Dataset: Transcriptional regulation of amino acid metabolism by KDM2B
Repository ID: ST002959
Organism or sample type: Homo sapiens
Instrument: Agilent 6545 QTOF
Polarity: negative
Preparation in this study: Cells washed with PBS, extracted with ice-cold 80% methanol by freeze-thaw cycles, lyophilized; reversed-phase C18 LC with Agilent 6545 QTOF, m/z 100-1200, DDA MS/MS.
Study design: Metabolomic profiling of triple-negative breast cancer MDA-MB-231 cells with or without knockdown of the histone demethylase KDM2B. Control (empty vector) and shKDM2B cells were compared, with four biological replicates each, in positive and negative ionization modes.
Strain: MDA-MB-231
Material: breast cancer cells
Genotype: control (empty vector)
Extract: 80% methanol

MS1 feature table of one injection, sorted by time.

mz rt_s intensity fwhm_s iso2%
225.897 111 3.8e4 6 -
358.076 112 1.2e5 4 -
160.841 112 1.2e5 14 -
162.838 112 1.0e5 16 -
235.925 112 8.8e4 8 -
154.061 112 4.7e4 4 -
350.043 112 4.4e4 4 -
937.267 112 4.2e4 5 -
215.886 112 4.0e4 6 -
348.046 113 1.3e5 6 -
200.055 113 1.2e5 6 -
173.005 113 1.1e5 4 -
281.081 113 4.8e4 3 -
310.096 113 1.5e5 5 -
267.066 113 7.6e4 3 -
388.065 113 7.3e4 7 -
438.119 113 5.0e4 8 -
243.952 113 4.7e4 8 -
680.112 113 4.4e4 4 -
288.120 114 1.8e5 4 -
240.048 114 1.4e5 8 -
619.154 114 1.0e5 4 -
326.091 114 6.6e4 5 -
249.026 114 6.3e4 6 -
425.086 114 6.3e4 9 -
124.006 114 5.6e4 16 -
490.494 114 4.7e4 9 -
234.060 114 4.4e4 7 -
441.112 115 2.3e5 4 -
347.047 115 1.7e5 6 -
466.051 115 1.3e5 5 -
595.093 115 1.2e5 6 -
201.967 115 1.1e5 7 -
98.947 115 9.1e4 21 -
330.061 115 8.8e4 4 -
211.996 115 8.5e4 8 -
657.013 115 7.6e4 7 -
542.046 115 7.0e4 9 -
342.044 115 6.6e4 5 -
678.995 115 6.3e4 4 -
522.987 115 6.2e4 47 -
641.135 115 6.1e4 4 -
617.077 115 5.8e4 3 -
291.877 115 5.3e4 7 -
554.019 115 4.7e4 5 -
358.889 115 4.4e4 6 -
235.062 115 4.3e4 9 -
421.103 115 4.1e4 8 -
250.019 115 3.8e4 6 -
223.019 115 3.8e4 4 -
481.977 116 3.9e5 43 -
337.019 116 2.5e5 6 -
554.123 116 1.9e5 6 -
245.077 116 1.6e5 12 -
126.018 116 1.6e5 6 -
581.109 116 1.1e5 3 -
242.028 116 1.1e5 6 -
94.993 116 8.2e4 4 -
419.130 116 8.0e4 4 -
446.058 116 7.7e4 2 -
407.123 116 6.7e4 4 -
357.002 116 6.0e4 5 -
532.444 116 4.5e4 9 -
381.942 116 4.1e4 7 -
206.047 116 3.7e4 11 -
295.033 116 3.2e5 4 -
292.871 116 2.6e5 8 -
176.036 116 2.4e5 13 -
327.960 116 2.2e5 6 -
231.030 116 1.5e5 6 -
205.051 116 9.9e4 11 -
100.007 116 9.8e4 16 -
144.033 116 9.5e4 12 -
213.012 116 9.5e4 3 -
399.018 116 8.4e4 5 -
225.061 116 8.1e4 54 -
227.959 116 8.0e4 6 -
440.039 116 7.4e4 4 -
439.032 116 7.4e4 3 -
163.004 116 7.3e4 9 -
341.030 116 6.2e4 4 -
272.957 116 6.2e4 8 -
355.995 116 5.9e4 3 -
82.028 116 5.4e4 5 -
457.101 116 5.3e4 7 -
488.043 116 5.2e4 3 -
241.010 116 4.4e4 12 -
459.104 116 3.9e4 3 -
133.049 117 1.8e5 3 -
201.801 117 1.4e5 6 -
687.943 117 1.1e5 6 -
193.815 117 7.9e4 6 -
263.070 117 7.7e4 5 -
593.042 117 5.5e4 5 -
106.021 117 5.4e4 69 -
268.963 117 5.1e4 7 -
219.031 117 4.3e4 22 -
207.031 118 1.3e5 88 -
435.118 118 6.8e4 3 -
427.025 118 6.6e4 9 -
286.881 118 6.0e4 7 -
253.907 118 5.9e4 4 -
237.042 118 4.6e4 18 -
111.007 118 1.5e5 4 -
264.010 118 9.2e4 9 -
600.031 118 7.9e4 8 -
520.065 118 6.9e4 9 -
460.044 118 6.6e4 9 -
273.965 118 5.6e4 7 -
558.899 118 4.8e4 23 -
311.085 119 8.1e4 4 -
268.050 119 6.0e4 4 -
102.018 119 4.4e4 16 -
244.063 119 4.3e4 3 -
438.082 119 3.8e4 7 -
321.076 120 2.3e5 6 -
295.093 120 1.4e5 3 -
275.088 120 1.1e5 7 -
543.966 120 5.7e4 14 -
253.981 120 5.6e4 2 -
593.135 120 4.3e4 4 -
178.015 120 4.2e4 4 -
294.158 120 3.9e4 3 -
180.972 120 3.8e4 4 -
400.079 121 2.5e5 3 -
92.926 121 2.5e5 5 -
258.182 121 1.7e5 3 -
94.923 121 1.7e5 5 -
164.956 121 9.5e4 3 -
368.144 121 5.7e4 3 -
315.095 121 5.3e4 3 -
148.951 121 3.1e5 5 -
285.106 121 9.9e4 4 -
253.095 121 7.3e4 4 -
410.087 121 7.2e4 7 -
348.898 121 5.2e4 3 -
350.895 121 4.4e4 4 -
187.108 121 4.2e4 3 -
244.046 122 9.7e4 4 -
267.996 122 6.1e4 6 -
655.109 123 1.9e5 6 -
649.100 123 1.1e5 6 -
278.026 123 8.9e4 5 -
731.103 123 7.9e4 6 -
354.061 123 7.4e4 6 -
428.165 123 6.2e4 3 -
864.642 123 5.7e4 4 -
600.171 123 5.2e4 9 -
664.056 123 5.0e4 5 -
593.019 123 4.1e4 3 -
406.182 123 3.9e4 3 -
917.218 123 1.9e5 3 -
133.013 123 1.3e5 10 -
272.017 123 1.1e5 6 -
585.022 123 1.0e5 5 -
287.981 123 1.0e5 4 -
665.062 123 7.6e4 5 -
928.210 123 5.2e4 3 -
273.034 123 4.9e4 3 -
844.172 123 4.6e4 4 -
637.600 123 4.3e4 3 -
569.557 123 4.2e4 7 -
800.208 123 4.1e4 3 -
210.037 124 3.6e5 6 -
338.066 124 3.3e5 5 -
286.033 124 3.1e5 6 -
102.054 124 3.0e5 5 -
709.121 124 2.4e5 5 -
292.048 124 1.7e5 6 -
100.075 124 1.3e5 3 -
789.088 124 8.4e4 5 -
291.052 124 7.0e4 6 -
822.190 124 6.6e4 3 -
126.054 124 6.1e4 6 -
415.077 124 6.1e4 3 -
203.103 124 5.5e4 3 -
387.981 124 5.4e4 6 -
627.140 124 4.0e4 5 -
717.034 124 3.9e4 4 -
747.964 124 3.8e4 3 -
182.990 125 2.1e5 6 -
326.049 125 1.6e5 5 -
161.008 125 1.4e5 3 -
397.092 125 1.3e5 4 -
224.032 125 1.2e5 6 -
421.084 125 1.2e5 4 -
365.999 125 1.2e5 5 -
308.015 125 1.1e5 6 -
231.014 125 1.0e5 6 -
214.052 125 7.2e4 6 -
277.086 125 6.5e4 4 -
497.080 125 4.0e4 3 -
558.567 125 4.0e4 5 -
147.028 126 3.1e5 8 -
152.976 126 4.4e4 6 -
391.112 126 2.4e5 4 -
359.073 126 1.5e5 4 -
293.081 126 9.8e4 6 -
296.077 126 8.9e4 3 -
84.950 126 6.9e4 12 -
